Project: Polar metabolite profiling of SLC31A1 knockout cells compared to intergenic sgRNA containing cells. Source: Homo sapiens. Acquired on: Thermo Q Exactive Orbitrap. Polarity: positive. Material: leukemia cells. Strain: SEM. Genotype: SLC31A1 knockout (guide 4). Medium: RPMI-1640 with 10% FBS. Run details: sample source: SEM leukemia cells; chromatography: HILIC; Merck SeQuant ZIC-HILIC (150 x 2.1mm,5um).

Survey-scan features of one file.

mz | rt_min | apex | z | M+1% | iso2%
124.063 | 8.61 | 1.0e6 | - | - | -
299.087 | 8.61 | 1.0e6 | - | - | -
241.082 | 8.61 | 8.8e5 | - | - | -
292.150 | 8.61 | 8.5e5 | - | - | -
283.092 | 8.61 | 8.0e5 | - | - | -
210.040 | 8.61 | 7.5e5 | - | - | -
246.108 | 8.61 | 6.6e5 | - | - | -
210.097 | 8.61 | 6.1e5 | - | - | -
213.094 | 8.61 | 4.8e5 | - | - | -
224.055 | 8.61 | 4.2e5 | - | - | -
209.056 | 8.61 | 3.9e5 | - | - | -
318.129 | 8.61 | 3.6e5 | - | - | -
202.119 | 8.61 | 3.3e5 | - | - | -
281.134 | 8.61 | 3.2e5 | - | - | -
252.050 | 8.61 | 2.7e5 | - | - | -
155.107 | 8.61 | 2.7e5 | - | - | -
302.087 | 8.63 | 2.1e6 | - | - | -
345.080 | 8.63 | 1.3e6 | - | - | -
246.061 | 8.63 | 1.1e6 | - | - | -
188.055 | 8.63 | 1.0e6 | - | - | -
269.065 | 8.63 | 9.7e5 | - | - | -
190.035 | 8.63 | 8.9e5 | - | - | -
319.113 | 8.63 | 8.7e5 | - | - | -
286.056 | 8.63 | 8.3e5 | - | - | -
331.113 | 8.63 | 8.1e5 | - | - | -
110.024 | 8.63 | 6.7e5 | - | - | -
231.047 | 8.63 | 6.6e5 | - | - | -
363.120 | 8.63 | 6.2e5 | - | - | -
361.123 | 8.63 | 5.5e5 | - | - | -
281.076 | 8.63 | 5.3e5 | - | - | -
406.134 | 8.63 | 5.2e5 | - | - | -
403.134 | 8.63 | 4.9e5 | - | - | -
259.044 | 8.63 | 4.7e5 | - | - | -
309.128 | 8.63 | 4.5e5 | - | - | -
255.061 | 8.63 | 4.1e5 | - | - | -
438.123 | 8.63 | 3.9e5 | - | - | -
402.102 | 8.63 | 3.9e5 | - | - | -
273.059 | 8.63 | 3.9e5 | - | - | -
202.035 | 8.63 | 3.8e5 | - | - | -
261.072 | 8.63 | 3.4e5 | - | - | -
187.108 | 8.63 | 2.9e5 | - | - | -
235.092 | 8.65 | 1.9e6 | - | - | -
147.040 | 8.65 | 1.7e6 | - | - | -
208.045 | 8.65 | 9.1e5 | - | - | -
258.059 | 8.65 | 8.5e5 | - | - | -
194.045 | 8.65 | 7.7e5 | - | - | -
215.055 | 8.65 | 5.2e5 | - | - | -
197.044 | 8.65 | 5.1e5 | - | - | -
375.091 | 8.65 | 5.1e5 | - | - | -
296.076 | 8.65 | 4.9e5 | - | - | -
354.082 | 8.65 | 4.8e5 | - | - | -
497.059 | 8.65 | 4.8e5 | - | - | -
118.050 | 8.65 | 4.7e5 | - | - | -
403.084 | 8.65 | 4.5e5 | - | - | -
373.074 | 8.65 | 4.3e5 | - | - | -
245.065 | 8.65 | 3.8e5 | - | - | -
347.108 | 8.65 | 3.6e5 | - | - | -
168.069 | 8.65 | 3.6e5 | - | - | -
434.128 | 8.65 | 3.5e5 | - | - | -
357.129 | 8.65 | 3.1e5 | - | - | -
372.128 | 8.65 | 3.0e5 | - | - | -
216.050 | 8.67 | 1.8e6 | - | - | -
711.068 | 8.67 | 1.8e6 | - | - | -
715.062 | 8.67 | 1.7e6 | - | - | -
364.123 | 8.67 | 1.3e6 | - | - | -
167.034 | 8.67 | 1.3e6 | - | - | -
332.097 | 8.67 | 1.2e6 | - | - | -
380.118 | 8.67 | 9.6e5 | - | - | -
446.053 | 8.67 | 9.6e5 | - | - | -
214.099 | 8.67 | 8.6e5 | - | - | -
338.050 | 8.67 | 8.4e5 | - | - | -
287.076 | 8.67 | 8.2e5 | - | - | -
340.047 | 8.67 | 7.7e5 | - | - | -
254.087 | 8.67 | 7.5e5 | - | - | -
444.056 | 8.67 | 7.5e5 | - | - | -
201.039 | 8.67 | 7.4e5 | - | - | -
151.039 | 8.67 | 7.2e5 | - | - | -
305.086 | 8.67 | 7.0e5 | - | - | -
285.060 | 8.67 | 6.7e5 | - | - | -
499.057 | 8.67 | 6.4e5 | - | - | -
422.129 | 8.67 | 6.0e5 | - | - | -
194.066 | 8.67 | 6.0e5 | - | - | -
501.053 | 8.67 | 5.9e5 | - | - | -
155.034 | 8.67 | 5.3e5 | - | - | -
186.087 | 8.67 | 5.0e5 | - | - | -
345.129 | 8.67 | 4.9e5 | - | - | -
398.129 | 8.67 | 4.6e5 | - | - | -
372.092 | 8.67 | 4.6e5 | - | - | -
239.055 | 8.67 | 4.5e5 | - | - | -
205.118 | 8.67 | 4.4e5 | - | - | -
169.049 | 8.67 | 4.4e5 | - | - | -
122.024 | 8.67 | 4.3e5 | - | - | -
111.044 | 8.67 | 4.3e5 | - | - | -
285.071 | 8.67 | 4.3e5 | - | - | -
291.069 | 8.67 | 4.1e5 | - | - | -
719.056 | 8.67 | 4.1e5 | - | - | -
275.076 | 8.67 | 3.9e5 | - | - | -
263.076 | 8.67 | 3.8e5 | - | - | -
312.071 | 8.67 | 3.7e5 | - | - | -
225.048 | 8.67 | 3.4e5 | - | - | -
401.214 | 8.67 | 3.3e5 | - | - | -
327.008 | 8.67 | 3.3e5 | - | - | -
420.113 | 8.67 | 3.2e5 | - | - | -
366.102 | 8.67 | 3.2e5 | - | - | -
466.155 | 8.67 | 3.2e5 | - | - | -
149.071 | 8.67 | 3.1e5 | - | - | -
185.045 | 8.69 | 1.8e6 | - | - | -
230.077 | 8.69 | 1.6e6 | - | - | -
192.050 | 8.69 | 1.3e6 | - | - | -
139.039 | 8.69 | 1.2e6 | - | - | -
289.103 | 8.69 | 1.2e6 | - | - | -
158.045 | 8.69 | 1.2e6 | - | - | -
157.050 | 8.69 | 1.1e6 | - | - | -
338.107 | 8.69 | 1.0e6 | - | - | -
113.023 | 8.69 | 1.0e6 | - | - | -
306.082 | 8.69 | 9.6e5 | - | - | -
709.071 | 8.69 | 9.2e5 | - | - | -
233.066 | 8.69 | 9.1e5 | - | - | -
717.059 | 8.69 | 8.5e5 | - | - | -
343.113 | 8.69 | 7.9e5 | - | - | -
396.113 | 8.69 | 7.6e5 | - | - | -
322.160 | 8.69 | 7.1e5 | - | - | -
336.128 | 8.69 | 6.8e5 | - | - | -
166.071 | 8.69 | 6.4e5 | - | - | -
404.118 | 8.69 | 6.1e5 | - | - | -
327.070 | 8.69 | 5.6e5 | - | - | -
270.060 | 8.69 | 5.2e5 | - | - | -
146.045 | 8.69 | 5.0e5 | - | - | -
237.108 | 8.69 | 5.0e5 | - | - | -
448.050 | 8.69 | 4.9e5 | - | - | -
193.134 | 8.69 | 4.6e5 | - | - | -
298.112 | 8.69 | 4.6e5 | - | - | -
313.175 | 8.69 | 4.5e5 | - | - | -
183.029 | 8.69 | 4.2e5 | - | - | -
330.129 | 8.69 | 3.9e5 | - | - | -
340.102 | 8.69 | 3.8e5 | - | - | -
308.134 | 8.69 | 3.5e5 | - | - | -
299.076 | 8.69 | 3.2e5 | - | - | -
207.040 | 8.69 | 3.1e5 | - | - | -
221.055 | 8.69 | 3.0e5 | - | - | -
433.095 | 8.69 | 3.0e5 | - | - | -
287.087 | 8.70 | 2.1e6 | - | - | -
263.123 | 8.70 | 1.9e6 | - | - | -
218.066 | 8.70 | 1.8e6 | - | - | -
149.023 | 8.70 | 1.6e6 | - | - | -
324.092 | 8.70 | 1.5e6 | - | - | -
340.123 | 8.70 | 1.2e6 | - | - | -
159.040 | 8.70 | 1.1e6 | - | - | -
410.129 | 8.70 | 1.1e6 | - | - | -
176.055 | 8.70 | 9.6e5 | - | - | -
216.098 | 8.70 | 7.6e5 | - | - | -
304.113 | 8.70 | 7.6e5 | - | - | -
333.129 | 8.70 | 7.6e5 | - | - | -
212.084 | 8.70 | 7.2e5 | - | - | -
376.123 | 8.70 | 6.2e5 | - | - | -
264.071 | 8.70 | 5.7e5 | - | - | -
204.050 | 8.70 | 5.6e5 | - | - | -
136.060 | 8.70 | 5.1e5 | - | - | -
256.102 | 8.70 | 5.1e5 | - | - | -
349.123 | 8.70 | 5.0e5 | - | - | -
337.123 | 8.70 | 5.0e5 | - | - | -
227.066 | 8.70 | 4.8e5 | - | - | -
366.139 | 8.70 | 4.8e5 | - | - | -
173.045 | 8.70 | 4.4e5 | - | - | -
97.028 | 8.70 | 4.4e5 | - | - | -
303.069 | 8.70 | 4.2e5 | - | - | -
267.090 | 8.70 | 3.8e5 | - | - | -
317.086 | 8.70 | 3.5e5 | - | - | -
149.035 | 8.70 | 3.4e5 | - | - | -
334.113 | 8.72 | 2.1e6 | - | - | -
324.128 | 8.72 | 2.0e6 | - | - | -
257.077 | 8.72 | 1.7e6 | - | - | -
260.087 | 8.72 | 1.7e6 | - | - | -
352.123 | 8.72 | 1.6e6 | - | - | -
314.086 | 8.72 | 1.1e6 | - | - | -
295.056 | 8.72 | 9.4e5 | - | - | -
253.082 | 8.72 | 9.1e5 | - | - | -
254.066 | 8.72 | 8.4e5 | - | - | -
394.134 | 8.72 | 8.1e5 | - | - | -
341.097 | 8.72 | 5.8e5 | - | - | -
360.092 | 8.72 | 5.7e5 | - | - | -
302.098 | 8.72 | 4.9e5 | - | - | -
293.134 | 8.72 | 4.6e5 | - | - | -
243.061 | 8.72 | 4.0e5 | - | - | -
401.118 | 8.72 | 3.7e5 | - | - | -
215.094 | 8.72 | 3.5e5 | - | - | -
136.039 | 8.72 | 3.3e5 | - | - | -
378.139 | 8.72 | 2.7e5 | - | - | -
446.128 | 8.74 | 6.9e5 | - | - | -
371.108 | 8.74 | 6.3e5 | - | - | -
375.198 | 8.74 | 5.2e5 | - | - | -
189.051 | 8.74 | 3.9e5 | - | - | -
223.071 | 8.74 | 3.8e5 | - | - | -
135.055 | 8.76 | 1.5e6 | - | - | -
124.039 | 8.76 | 1.3e6 | - | - | -
165.066 | 8.76 | 1.2e6 | - | - | -
127.050 | 8.76 | 9.9e5 | - | - | -
332.146 | 8.76 | 5.3e5 | - | - | -
363.139 | 8.76 | 3.8e5 | - | - | -
251.066 | 8.76 | 2.6e5 | - | - | -
